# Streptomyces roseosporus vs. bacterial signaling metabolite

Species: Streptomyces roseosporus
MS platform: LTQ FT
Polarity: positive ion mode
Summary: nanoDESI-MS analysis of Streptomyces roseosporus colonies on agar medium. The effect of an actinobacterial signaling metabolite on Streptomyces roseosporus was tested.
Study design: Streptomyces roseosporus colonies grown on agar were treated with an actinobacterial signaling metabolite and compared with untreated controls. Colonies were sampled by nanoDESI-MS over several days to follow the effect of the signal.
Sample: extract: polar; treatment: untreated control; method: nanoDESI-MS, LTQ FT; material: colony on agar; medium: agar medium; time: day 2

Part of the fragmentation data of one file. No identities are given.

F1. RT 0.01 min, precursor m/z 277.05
#m/z	RA
155.94	11
198.01	16
200.92	13
201.97	52
203.01	20
210.04	63
211.03	22
211.99	116
212.97	17
215.00	23
215.96	27
225.96	39
227.99	26
229.10	21
230.08	25
231.02	293
231.98	44
232.97	18
241.95	54
242.96	212
243.97	676
245.02	112
246.03	38
249.13	11
258.02	1000
259.05	178
260.02	50

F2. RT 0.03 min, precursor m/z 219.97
#m/z	RA
71.88	80
83.86	98
101.23	394
116.98	90
118.03	168
119.01	767
124.05	117
155.94	40
160.06	100
174.98	43
176.15	110
179.26	50
201.03	1000
202.11	220
202.89	383
210.81	253

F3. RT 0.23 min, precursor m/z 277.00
#m/z	RA
155.85	14
189.05	11
201.99	54
203.07	13
210.07	49
211.09	27
212.01	98
213.01	11
214.97	20
215.92	31
217.15	13
226.05	21
228.03	36
228.98	12
229.93	16
231.00	284
231.94	45
233.00	23
241.96	44
242.90	194
244.01	606
245.00	103
245.97	32
249.06	14
258.04	1000
259.02	207
259.96	48

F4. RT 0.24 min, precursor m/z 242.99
#m/z	RA
110.72	18
170.05	16
172.03	46
172.93	15
181.84	41
183.12	26
187.22	12
188.09	37
198.09	18
198.83	12
200.03	92
200.86	44
201.87	10
208.98	25
209.96	521
210.96	125
212.06	41
213.98	154
214.98	978
215.96	337
216.92	546
228.88	1000

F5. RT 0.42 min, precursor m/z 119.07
#m/z	RA
57.75	1000
58.83	882
59.74	15
71.81	211
101.08	39

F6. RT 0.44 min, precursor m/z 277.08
#m/z	RA
189.14	12
198.03	11
202.02	52
203.02	19
210.08	65
211.03	22
212.07	92
212.99	17
215.03	19
215.97	21
226.01	23
228.03	37
229.07	13
230.07	12
231.01	252
232.01	41
233.04	17
241.98	55
242.96	184
243.98	568
244.97	81
246.00	33
249.06	11
258.05	1000
259.01	194
260.03	48

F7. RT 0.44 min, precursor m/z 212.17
#m/z	RA
155.06	43
156.17	189
156.95	97
168.91	284
170.43	120
182.00	47
182.95	1000
184.02	448
185.22	193
186.33	31
195.80	203
197.02	365
197.87	61

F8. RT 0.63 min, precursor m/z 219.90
#m/z	RA
85.91	49
89.88	297
102.02	102
116.73	64
117.90	269
119.05	1000
120.05	70
130.10	77
132.88	136
149.92	52
150.71	73
158.90	188
161.30	23
164.89	64
174.20	315
175.96	100
177.01	119
184.31	143
196.85	97
200.60	76
201.13	641
202.10	239
203.23	341

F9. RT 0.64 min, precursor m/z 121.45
#m/z	RA
78.94	250
80.87	104
91.91	36
92.92	1000
94.06	315
96.54	121
104.09	35
104.88	322

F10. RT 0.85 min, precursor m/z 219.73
#m/z	RA
78.99	59
83.97	79
85.06	21
89.87	340
99.80	75
101.70	309
116.78	118
117.93	232
119.00	1000
120.00	177
130.11	91
132.93	46
138.98	22
145.99	74
146.99	64
148.02	22
148.94	39
150.98	163
152.00	95
162.20	48
173.02	172
173.75	94
176.08	190
178.07	115
191.06	86
192.05	29
201.00	624
202.07	844
203.05	192

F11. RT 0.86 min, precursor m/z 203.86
#m/z	RA
69.91	62
73.83	1000
74.94	52
83.82	43
86.89	44
87.99	58
98.09	36
103.67	33
112.84	168
114.00	41
115.98	77
118.07	98
119.05	24
119.97	21
123.01	55
128.57	52
129.11	48
129.96	108
131.96	47
134.98	21
142.84	779
144.00	145
144.86	49
147.07	41
150.99	21
158.13	214
159.10	63
159.84	32
161.00	46
162.00	79
171.07	47
172.77	35
174.89	58
184.91	583
185.93	525
186.98	185

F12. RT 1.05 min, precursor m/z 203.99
#m/z	RA
69.72	55
72.08	42
73.86	1000
75.01	41
83.79	12
85.72	24
86.59	77
88.01	43
98.00	27
98.89	16
112.84	111
114.02	44
116.06	74
118.12	46
120.07	22
128.92	59
133.87	74
135.86	20
143.00	436
143.85	56
144.43	41
156.89	51
158.10	237
161.09	85
161.95	104
167.58	16
169.88	24
172.20	20
174.83	133
175.87	33
179.84	25
184.92	514
185.99	481
186.97	93
194.50	14
195.15	46

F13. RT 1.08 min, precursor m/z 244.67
#m/z	RA
83.89	33
99.88	219
113.88	35
117.92	52
119.91	144
129.02	68
139.91	69
146.93	145
155.94	56
157.95	73
167.92	58
168.91	38
169.88	57
180.95	209
183.98	45
185.02	228
186.08	32
198.02	94
199.02	110
200.05	36
201.91	56
203.07	42
209.16	29
209.99	30
210.96	65
212.09	38
214.10	63
215.15	116
216.04	86
217.00	417
226.07	382
227.03	585
228.08	124
228.91	1000
229.93	720
235.56	44

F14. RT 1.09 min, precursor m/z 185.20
#m/z	RA
68.71	29
70.02	104
86.96	18
98.05	15
99.80	95
106.75	31
114.08	50
114.92	27
116.02	30
124.91	81
139.12	74
139.97	149
140.53	50
143.06	33
153.97	47
155.08	371
156.09	101
157.08	492
158.06	117
165.97	111
167.14	115
168.10	1000

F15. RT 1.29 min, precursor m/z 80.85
#m/z	RA
58.22	71
60.94	186
69.92	1000
78.74	182

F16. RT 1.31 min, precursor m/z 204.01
#m/z	RA
69.73	45
73.87	1000
74.99	76
83.91	79
84.87	81
85.86	33
112.97	432
114.05	50
115.92	47
118.00	71
118.95	47
119.88	63
124.97	51
128.05	38
128.87	35
130.02	75
132.00	44
139.93	43
143.01	669
144.06	139
157.18	80
158.09	148
158.93	58
159.96	44
161.91	54
166.90	97
170.09	48
172.07	90
174.93	134
177.10	65
182.88	100
184.98	532
185.95	423
186.94	118
188.37	43
191.88	67

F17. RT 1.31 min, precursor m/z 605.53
#m/z	RA
328.02	11
330.03	353
331.03	62
331.97	11
345.10	22
345.95	20
347.05	22
348.00	165
348.99	30
355.04	111
356.03	22
481.07	23
515.09	10
531.14	18
532.84	10
557.07	52
558.07	27
560.11	109
561.11	46
572.07	57
573.06	21
575.04	14
586.00	21
587.05	1000
588.04	540
589.04	98
589.94	10

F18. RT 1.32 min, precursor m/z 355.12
#m/z	RA
328.00	1000
328.96	242
330.99	88
331.93	39
345.16	34
345.76	646
346.74	81
348.73	11

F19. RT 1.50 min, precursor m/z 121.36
#m/z	RA
78.68	58
92.95	1000
93.92	117
103.91	123
105.00	149
107.00	28
115.41	77
115.91	37

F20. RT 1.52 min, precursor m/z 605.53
#m/z	RA
328.07	20
329.06	11
330.02	333
331.04	65
332.09	11
345.00	24
345.94	17
346.99	21
347.96	191
348.99	29
354.95	107
356.05	19
481.01	22
482.07	13
531.07	17
557.04	45
558.01	19
560.08	101
561.11	38
571.99	61
572.95	22
574.01	16
575.02	17
586.12	27
587.05	1000
588.06	500
589.04	84
589.99	11

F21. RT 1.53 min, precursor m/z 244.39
#m/z	RA
99.88	151
113.90	47
117.96	35
119.90	98
128.98	46
139.92	45
146.95	79
155.95	46
158.01	42
167.84	426
168.88	53
169.87	45
171.96	25
181.00	123
184.04	37
185.08	162
197.02	26
198.00	93
198.99	53
200.03	27
201.03	41
202.01	36
209.02	46
209.97	147
211.11	47
213.99	31
215.03	344
215.96	103
217.01	331
225.00	1000
226.02	583
227.00	402
228.00	91
228.98	611
229.99	496
235.89	25

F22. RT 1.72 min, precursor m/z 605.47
#m/z	RA
315.02	16
329.99	368
330.98	63
344.99	27
345.98	17
347.06	33
347.95	187
348.97	31
355.05	104
355.98	26
481.03	20
515.00	14
531.15	20
557.05	42
558.04	29
560.10	106
561.06	40
572.02	68
572.97	18
574.06	18
575.04	20
586.00	26
587.01	1000
588.01	524
589.02	90

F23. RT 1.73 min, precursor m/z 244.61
#m/z	RA
99.91	323
112.02	72
117.95	118
119.92	231
129.03	47
140.02	71
147.06	109
155.95	70
158.06	65
168.03	80
168.95	41
170.02	47
181.07	306
184.01	50
184.93	315
186.07	58
198.00	162
198.99	112
200.01	96
201.02	46
201.98	91
203.01	53
203.91	38
209.22	47
211.03	99
214.06	68
214.99	90
215.98	89
217.02	546
226.00	683
227.04	834
228.00	126
228.99	890
230.00	1000
231.02	47
235.57	42

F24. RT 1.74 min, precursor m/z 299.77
#m/z	RA
167.83	710
168.87	34
169.87	339
171.06	12
254.95	19
263.12	17
267.11	11
276.00	162
281.00	1000
282.04	158
284.59	10

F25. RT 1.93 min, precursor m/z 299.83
#m/z	RA
167.82	788
168.87	36
169.91	406
170.87	21
185.10	11
255.05	34
263.02	36
270.98	23
275.99	149
280.99	1000
282.05	169
283.17	11

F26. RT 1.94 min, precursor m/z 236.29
#m/z	RA
69.86	65
109.90	415
110.91	30
117.94	828
118.91	59
131.96	52
137.89	111
148.92	41
162.02	520
162.95	53
165.91	1000
166.97	73
167.91	11
189.98	172
190.94	51
191.99	36
207.05	576
208.04	69
208.97	18
217.03	170
218.01	72
219.25	18

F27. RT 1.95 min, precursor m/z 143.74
#m/z	RA
58.03	17
68.14	16
74.95	22
83.64	87
84.23	21
84.81	22
96.13	13
96.88	1000
97.92	325
100.89	260
101.98	143
112.96	92
113.91	26
114.95	14
115.99	88
118.95	14
122.41	370
124.84	400
125.96	158
128.01	35
131.32	805
131.95	133
132.54	32
133.86	694
134.44	53
135.15	76
137.04	29

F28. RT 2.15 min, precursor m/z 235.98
#m/z	RA
69.85	73
109.94	438
110.98	25
117.94	934
118.93	52
122.02	13
131.97	61
133.03	15
137.92	123
148.90	40
161.98	536
162.98	58
165.93	1000
166.98	87
174.03	17
189.90	180
191.00	60
191.91	24
207.05	627
208.00	82
217.05	186
218.02	71
219.12	12

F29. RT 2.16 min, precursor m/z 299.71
#m/z	RA
167.85	677
168.90	40
169.87	373
170.90	16
211.02	11
254.99	36
262.95	25
270.84	22
275.98	133
280.50	15
281.03	1000
282.02	149
283.00	13

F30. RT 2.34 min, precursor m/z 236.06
#m/z	RA
69.86	60
109.93	421
110.88	29
117.92	890
118.97	44
122.02	14
131.96	60
137.90	123
138.96	10
148.85	58
162.01	479
163.08	47
165.92	1000
166.91	82
173.97	12
190.00	179
191.07	52
191.98	28
207.01	664
208.00	74
217.03	182
218.12	77
219.01	12

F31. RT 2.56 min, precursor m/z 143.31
#m/z	RA
57.94	20
69.91	10
73.88	261
74.83	44
75.93	75
82.88	13
84.03	34
84.86	11
85.98	12
95.90	312
96.95	340
97.94	125
100.97	87
101.92	62
112.77	37
113.92	37
114.90	34
119.00	14
122.37	421
123.04	43
124.00	35
124.89	81
126.03	55
131.22	1000
131.84	155
133.78	539
134.43	163
134.95	19
135.51	25
140.10	44

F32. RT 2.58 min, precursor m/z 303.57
#m/z	RA
122.75	70
171.94	13
172.98	11
173.94	16
244.06	23
245.07	121
256.04	36
256.87	419
258.00	101
259.09	19
262.09	139
263.06	13
271.05	14
272.25	17
276.01	87
277.01	24
278.03	29
278.98	36
279.63	12
280.22	13
281.06	70
281.97	18
284.07	27
285.01	45
286.01	61
286.99	119
287.93	27
293.69	56
294.56	1000
295.15	180
295.75	109

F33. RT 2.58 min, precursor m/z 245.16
#m/z	RA
191.15	11
199.03	37
203.16	13
216.22	119
217.06	163
229.01	45
229.92	1000

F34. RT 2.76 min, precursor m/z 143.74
#m/z	RA
58.00	15
74.82	16
82.85	23
83.93	74
87.71	19
95.99	12
96.87	1000
97.99	92
98.94	22
100.90	197
101.95	49
103.10	10
110.02	15
112.94	26
114.03	18
115.01	34
115.93	44
122.56	155
124.96	161
126.02	57
129.39	23
130.00	12
131.29	175
131.84	91
132.52	72
133.92	118
134.57	130
135.54	14

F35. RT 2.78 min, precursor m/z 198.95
#m/z	RA
105.01	13
137.88	21
144.93	35
152.98	18
154.02	379
155.01	57
161.98	12
162.86	259
163.95	11
170.01	16
179.93	1000
180.95	192
181.97	12

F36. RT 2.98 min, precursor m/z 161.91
#m/z	RA
55.80	11
59.86	785
83.86	1000
84.79	29
86.03	27
89.83	407
95.04	14
98.02	15
100.92	25
101.92	198
102.84	535
114.86	147
116.02	20
117.02	15
117.89	42
119.01	16
129.90	452
132.84	424
134.00	24
135.07	17
142.44	11
142.94	548
143.92	410
144.97	16
150.89	23
151.95	11

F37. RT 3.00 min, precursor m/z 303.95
#m/z	RA
122.81	63
173.94	12
244.04	19
245.01	105
246.04	15
256.26	32
256.87	394
257.96	96
258.99	21
260.16	16
262.13	141
263.09	20
271.13	21
272.06	11
276.07	60
277.09	11
278.15	14
278.96	34
279.68	14
280.51	16
281.13	54
285.10	30
286.00	44
286.99	115
287.86	29
294.10	107
294.65	1000
295.56	135
296.08	28
296.67	12

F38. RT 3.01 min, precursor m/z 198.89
#m/z	RA
104.95	13
137.91	29
144.87	33
153.05	11
154.00	304
155.02	43
162.22	17
162.86	235
170.06	10
179.98	1000
180.95	162

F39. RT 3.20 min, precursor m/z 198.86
#m/z	RA
104.92	14
137.88	25
144.90	37
154.04	308
154.98	42
162.86	252
179.95	1000
180.92	156
181.98	11

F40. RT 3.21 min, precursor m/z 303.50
#m/z	RA
122.82	54
171.95	15
173.98	11
244.00	18
245.02	80
256.06	36
256.89	394
258.05	91
259.04	15
262.13	104
270.99	11
271.89	28
272.74	11
276.09	72
277.16	20
278.11	19
279.07	46
281.06	70
281.83	20
284.06	34
285.08	41
286.16	59
287.13	103
288.16	16
293.67	68
294.61	1000
295.45	156
296.10	26
